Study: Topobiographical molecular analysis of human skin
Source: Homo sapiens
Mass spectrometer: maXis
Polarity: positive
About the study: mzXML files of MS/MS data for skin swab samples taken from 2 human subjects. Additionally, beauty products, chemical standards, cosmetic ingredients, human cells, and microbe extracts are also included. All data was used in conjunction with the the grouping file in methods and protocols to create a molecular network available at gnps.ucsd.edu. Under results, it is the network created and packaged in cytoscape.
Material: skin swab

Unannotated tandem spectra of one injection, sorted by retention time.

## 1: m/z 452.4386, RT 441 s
m/z	I
89.059	2
109.102	2
133.086	18
134.089	2
151.093	3
152.096	2
177.111	13
183.123	2
189.164	2
195.119	3
197.133	4
197.228	2
211.145	2
215.177	2
221.137	11
239.148	35
240.155	7
241.256	3
249.181	2
279.208	2
285.281	9
329.300	7
330.311	3
339.970	2
347.323	2
391.340	5
394.792	2
395.368	2
396.374	2
413.373	2
417.324	2
428.062	2
434.317	2
435.368	100
436.373	22
437.365	5

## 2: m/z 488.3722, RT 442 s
m/z	I
106.040	4
116.072	3
123.119	4
124.988	4
126.097	4
133.087	4
141.165	3
149.131	3
151.097	3
159.102	3
161.097	4
161.133	3
165.092	3
174.125	3
177.121	4
179.138	4
195.122	10
253.183	4
285.283	7
329.256	3
332.935	3
347.216	4
381.284	4
391.342	100
392.342	39
393.349	6
408.371	14
409.162	3
409.367	7
411.358	3
433.717	3
441.127	6
450.177	6
450.223	3
469.365	3
485.338	4

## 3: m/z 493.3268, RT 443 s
m/z	I
119.084	6
122.099	5
133.083	5
134.999	5
136.050	5
145.102	6
146.006	5
147.115	5
148.118	6
149.131	5
151.148	6
156.985	6
171.119	7
175.150	6
177.124	7
191.179	6
201.162	6
217.200	5
221.145	6
229.203	6
230.194	6
239.026	6
291.196	7
306.243	7
357.702	7
365.293	7
369.240	7
393.343	8
413.159	8
413.323	100
414.326	21
415.331	7
422.368	6
455.358	8
475.385	9
479.388	26

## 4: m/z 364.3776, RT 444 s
m/z	I
95.085	4
95.906	3
105.029	3
107.071	3
117.868	4
133.002	3
133.085	40
134.089	7
151.096	100
152.100	5
155.173	4
164.071	3
164.110	4
165.084	6
171.043	3
177.068	3
197.007	4
197.226	9
203.074	4
203.178	3
204.079	5
225.074	3
232.076	13
233.079	6
234.084	4
243.102	4
250.085	7
252.093	4
267.162	4
285.036	4
285.283	6
347.315	76
347.383	4
348.320	18
349.314	6
362.308	4

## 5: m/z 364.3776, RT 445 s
m/z	I
97.105	8
111.118	8
113.133	8
129.032	9
133.088	28
134.090	14
141.167	9
151.024	10
151.096	100
152.099	8
153.165	7
163.071	8
165.078	7
176.984	8
181.022	8
191.031	8
197.224	9
203.076	21
204.079	15
205.083	7
206.079	8
207.016	8
229.054	17
243.098	17
257.261	8
277.013	8
277.219	10
285.283	23
286.270	9
304.231	8
305.228	8
321.245	8
328.297	10
346.298	13
347.314	62
348.319	20

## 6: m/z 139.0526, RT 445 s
m/z	I
112.087	18
116.967	6
121.028	100
122.032	20
123.033	8

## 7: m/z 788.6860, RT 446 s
m/z	I
117.068	29
117.090	29
159.135	35
160.147	32
173.155	100
175.155	33
179.069	30
184.071	29
188.099	35
195.111	33
231.196	77
232.197	46
248.187	29
263.076	33
289.234	51
290.233	32
294.905	29
337.108	29
341.233	32
347.270	48
355.269	29
370.307	35
375.220	29
405.320	52
441.212	38
449.291	30
463.375	52
464.352	30
475.372	30
514.801	30
520.252	32
527.195	33
548.205	30
575.563	30
609.865	36
750.034	32

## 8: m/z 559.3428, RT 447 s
m/z	I
105.037	75
119.086	69
129.069	58
139.150	58
141.113	58
142.938	97
175.145	69
185.092	61
195.923	75
209.156	56
225.169	67
227.164	56
237.072	58
239.081	58
242.098	58
249.156	75
260.130	75
304.228	58
316.289	61
321.923	61
322.262	56
324.228	61
365.274	61
373.217	56
378.235	61
392.233	58
407.099	81
435.362	58
451.329	69
469.219	61
481.454	56
482.434	75
509.995	64
543.382	64
557.341	100
557.387	64

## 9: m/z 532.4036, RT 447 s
m/z	I
113.059	5
119.086	5
124.992	5
133.088	5
141.105	5
168.177	5
171.062	5
177.111	7
191.149	5
195.125	8
203.181	4
204.063	5
221.147	6
239.153	12
257.223	5
264.135	4
275.150	4
285.286	4
286.293	4
295.148	5
319.238	8
326.947	4
337.106	5
347.319	8
397.182	5
424.503	5
431.248	4
435.369	100
436.305	5
436.367	28
437.377	8
452.395	49
453.393	13
457.347	11
529.350	7
530.350	6

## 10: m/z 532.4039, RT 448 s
m/z	I
91.052	5
121.071	5
133.085	5
134.093	5
143.085	4
151.115	4
159.087	6
161.130	4
171.944	4
177.115	9
194.113	5
195.136	5
209.070	5
235.132	4
239.148	8
240.152	8
249.184	4
267.155	5
277.219	6
283.230	5
301.149	5
324.260	4
332.232	4
369.240	5
383.306	4
394.733	6
397.254	5
431.290	5
435.367	100
436.369	42
438.367	4
452.393	36
453.395	21
454.308	5
454.397	4
498.351	5

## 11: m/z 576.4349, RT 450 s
m/z	I
107.087	8
133.086	8
133.105	8
138.096	7
153.133	9
196.135	8
214.111	7
220.226	8
233.081	8
238.148	9
259.169	7
261.111	12
265.170	16
269.709	8
285.164	7
292.082	10
309.273	7
312.984	7
313.260	8
319.163	7
337.107	18
343.204	9
356.341	8
365.138	30
479.395	72
480.395	13
481.400	19
496.421	100
497.127	7
497.425	42
498.426	15
499.368	7
501.370	9
530.501	8
539.411	14
541.452	7

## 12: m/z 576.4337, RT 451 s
m/z	I
121.100	7
135.117	8
151.110	7
197.222	8
199.154	7
201.128	7
217.162	7
239.148	7
245.924	8
265.147	7
273.076	7
281.069	7
283.154	17
283.997	7
301.167	11
307.191	10
311.162	7
322.154	7
322.212	8
325.202	11
337.100	19
340.194	8
343.222	7
348.225	7
365.142	11
373.255	7
397.343	8
398.817	7
479.396	78
480.399	23
496.421	100
497.424	47
498.429	12
501.381	18
530.360	8
573.378	11

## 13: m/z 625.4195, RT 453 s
m/z	I
121.038	2
133.082	2
135.096	2
141.976	2
156.020	2
163.141	2
181.014	2
191.072	2
257.191	2
261.109	2
275.190	2
283.153	2
289.219	2
291.236	2
333.004	2
334.697	2
337.105	2
345.211	1
362.228	2
365.228	1
408.315	2
421.367	1
453.190	2
523.414	3
524.414	2
540.433	2
540.463	3
541.453	1
542.454	2
543.453	2
545.401	100
546.405	28
547.405	13
548.414	2
571.430	2
623.333	3

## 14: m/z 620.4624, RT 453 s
m/z	I
105.033	4
133.083	5
143.116	4
175.085	4
177.110	4
183.134	4
187.125	4
245.114	4
257.236	4
258.040	5
275.203	4
276.197	4
319.188	5
327.206	4
331.106	5
337.104	6
337.719	4
338.108	4
351.255	5
361.196	4
405.343	4
450.278	4
465.124	4
523.422	36
524.424	18
525.422	9
540.447	100
541.453	35
542.445	7
545.404	23
568.373	4
570.361	4
579.419	4
583.408	4
599.564	4
617.438	7

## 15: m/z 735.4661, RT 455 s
m/z	I
91.052	10
124.988	10
175.132	11
178.044	10
179.141	10
185.117	10
203.175	10
237.068	11
239.089	10
321.149	12
352.172	10
359.215	12
365.132	11
366.136	12
405.275	10
408.769	11
435.304	14
447.279	10
516.305	11
531.326	11
552.777	11
564.974	10
571.426	19
576.493	14
615.441	100
616.443	57
617.444	11
629.400	11
631.467	11
633.451	32
634.463	36
635.453	14
656.500	18
692.513	10
703.529	16
732.483	10

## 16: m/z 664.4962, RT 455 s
m/z	I
99.058	7
100.082	7
109.104	5
133.085	9
142.111	6
161.118	5
177.082	5
197.136	5
211.104	5
214.970	5
245.220	5
267.165	5
274.234	6
319.174	5
325.281	6
327.195	6
337.109	11
350.205	6
351.122	5
353.218	6
389.265	6
400.251	5
406.280	5
431.147	5
439.364	6
502.439	6
506.136	5
519.096	5
567.443	13
568.451	9
584.472	100
585.477	31
586.488	11
589.424	22
627.352	5
662.481	7

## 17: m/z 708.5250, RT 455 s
m/z	I
131.073	8
135.117	6
136.989	7
210.022	8
281.022	6
284.114	6
294.271	6
313.277	5
319.185	6
337.107	11
365.135	100
366.141	12
367.139	7
369.229	5
371.226	6
506.704	7
523.122	7
546.479	7
611.471	11
612.470	8
616.493	7
628.497	73
629.501	21
630.521	10
633.462	19
682.337	6
688.462	4
690.435	6
694.534	5
705.381	8
705.441	8
705.497	6
706.269	6
706.446	5

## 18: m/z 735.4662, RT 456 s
m/z	I
142.936	10
151.031	7
185.016	7
217.086	8
221.147	7
227.134	9
228.976	7
229.131	8
255.123	7
265.098	8
282.283	7
337.102	9
340.293	7
347.257	7
361.737	7
365.137	16
373.186	7
376.196	7
391.278	7
421.322	12
439.204	8
577.367	8
615.444	100
616.444	32
617.446	18
632.473	7
633.446	16
634.457	36
635.459	25
639.472	9
655.499	19
656.515	8
679.950	8
731.562	8
732.655	7
733.501	9

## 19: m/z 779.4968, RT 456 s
m/z	I
105.033	11
117.101	13
142.944	12
145.099	12
146.109	11
177.058	13
199.008	13
213.065	11
235.083	11
237.069	11
239.085	19
243.132	17
267.207	12
283.110	12
285.285	11
313.273	11
329.140	11
337.106	12
338.104	12
353.166	15
425.282	11
435.308	12
437.296	16
463.315	11
515.275	12
539.672	13
551.660	11
598.303	12
659.466	100
660.473	42
661.478	11
677.487	31
678.482	34
679.487	19
759.517	11
763.984	12

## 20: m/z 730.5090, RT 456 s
m/z	I
165.025	4
186.124	4
195.060	4
215.057	3
227.056	4
227.135	4
233.068	3
233.181	4
234.078	4
237.078	4
239.086	3
241.075	3
262.228	3
271.190	4
285.164	4
321.120	3
337.111	5
361.808	4
369.244	4
378.242	4
383.290	4
393.277	3
403.274	4
411.402	4
415.238	4
471.271	3
474.272	4
498.298	4
615.446	16
633.456	100
634.460	29
634.574	3
635.458	9
649.441	5
674.037	4
684.494	4

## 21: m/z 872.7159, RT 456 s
m/z	I
121.108	12
133.107	10
137.098	10
147.120	11
153.088	10
157.085	12
181.132	10
214.999	11
227.123	10
309.222	11
309.281	100
310.284	52
311.296	13
323.287	10
338.103	10
353.188	10
373.197	12
519.350	11
532.996	10
593.759	11
596.369	11
604.329	12
691.347	10
696.008	13
735.393	12
772.599	11
810.484	10
811.458	10
818.480	12
855.611	31
856.625	22
857.810	11
861.711	11
868.472	12
869.463	39
870.705	10

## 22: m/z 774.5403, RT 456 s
m/z	I
161.123	3
162.106	3
179.040	2
187.088	3
193.155	2
212.140	2
251.079	3
277.089	2
278.110	3
313.277	3
323.240	3
339.329	3
356.191	3
365.134	2
385.130	3
419.219	3
425.733	3
481.339	2
504.348	2
513.268	3
528.383	2
557.302	3
613.879	2
657.512	3
659.467	4
659.543	2
660.636	3
674.540	2
676.974	2
677.481	100
678.482	31
679.483	11
680.508	4
694.460	2
715.419	2
771.607	3

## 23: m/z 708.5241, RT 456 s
m/z	I
133.086	8
146.092	10
165.074	8
173.007	8
195.095	8
223.074	8
224.180	8
227.202	8
276.150	8
281.142	8
285.275	9
308.156	8
317.192	7
331.200	8
336.092	8
337.270	7
343.127	8
365.136	100
366.140	23
367.151	13
386.207	8
397.313	8
428.692	7
501.311	8
577.358	9
589.341	8
628.501	67
629.495	37
630.511	21
633.464	12
655.444	7
690.667	7
705.459	11
705.481	8
705.496	12
705.543	13

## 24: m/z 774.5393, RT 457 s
m/z	I
109.098	11
118.097	6
133.102	8
143.092	7
152.121	6
160.958	6
161.135	6
186.124	5
205.109	10
218.876	5
274.955	5
297.077	7
300.287	5
371.195	5
393.983	5
394.101	7
399.366	6
415.303	7
419.245	5
419.289	6
421.297	5
430.216	6
441.222	5
500.341	6
556.879	6
574.356	6
659.465	9
673.519	12
677.479	100
678.481	50
679.487	9
716.296	7
731.456	8
755.520	7
771.456	9
772.463	6

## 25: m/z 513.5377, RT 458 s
m/z	I
95.085	4
97.103	3
103.074	4
109.100	10
121.099	3
123.118	4
125.059	3
137.133	5
139.147	4
141.166	3
151.150	5
165.168	6
169.168	3
187.165	3
189.054	3
191.177	3
211.136	3
221.225	10
239.236	100
240.238	17
241.245	5
245.151	3
257.247	86
258.249	18
263.156	5
275.258	18
276.264	3
284.180	3
298.272	3
347.219	7
435.221	5
453.335	6
454.346	3
481.344	3
510.347	15
511.346	8

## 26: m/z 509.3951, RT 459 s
m/z	I
93.070	13
97.101	15
105.069	15
109.103	32
113.097	13
123.079	30
125.061	13
129.057	14
134.969	13
137.140	14
147.122	14
151.112	13
175.108	14
185.100	14
191.121	16
207.179	19
239.237	100
249.146	16
257.247	69
265.166	14
267.211	13
275.258	16
283.181	22
295.701	15
347.220	19
371.261	25
411.281	15
441.228	25
442.223	19
467.343	18
473.374	16
475.331	13
485.814	19
493.408	15
506.360	19
507.363	37

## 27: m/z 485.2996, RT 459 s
m/z	I
112.949	24
114.957	20
124.120	18
141.110	21
142.938	77
147.079	24
152.074	19
155.137	29
189.169	19
191.105	20
209.113	18
213.115	74
215.113	18
226.208	28
231.121	37
232.131	28
240.248	20
253.122	20
254.262	21
267.200	25
269.248	19
313.273	100
339.226	20
339.284	24
361.411	22
400.760	20
441.226	65
441.298	19
442.231	57
443.228	27
443.307	43
453.340	24
469.353	28
470.354	21
482.365	71
483.299	22

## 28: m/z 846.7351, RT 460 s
m/z	I
115.112	41
117.090	27
173.153	76
175.137	75
231.196	100
232.195	40
233.169	27
279.245	31
289.239	96
290.238	28
291.213	74
296.215	38
313.212	35
316.859	28
339.280	34
355.255	46
365.142	29
408.198	28
419.238	71
432.211	28
435.213	41
435.300	28
436.275	27
442.222	27
482.198	27
485.244	28
551.432	99
595.534	32
751.502	39
752.497	39
795.559	31
829.622	68
830.631	28
831.634	29
842.568	29
843.513	31

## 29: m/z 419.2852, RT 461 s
m/z	I
121.102	10
123.011	7
137.058	8
172.142	10
195.123	7
205.107	9
237.154	8
250.199	10
269.255	9
296.197	8
313.203	8
313.227	9
314.218	7
318.393	7
326.282	8
331.209	8
337.104	8
339.287	100
340.296	9
341.295	15
352.228	7
401.342	7
405.368	5
417.189	9
417.335	7

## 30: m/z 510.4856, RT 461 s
m/z	I
99.044	6
109.096	5
119.088	5
126.099	6
127.113	5
131.087	6
133.086	17
145.101	6
155.179	5
159.117	9
177.108	9
195.036	5
195.097	6
195.126	10
199.148	5
209.144	5
221.138	6
225.163	6
229.196	6
283.173	45
284.173	11
298.213	6
299.293	14
300.282	6
343.323	9
397.266	6
405.353	7
449.339	8
449.405	8
451.353	7
465.386	7
493.408	100
494.413	30
495.407	14
496.409	9
508.581	5
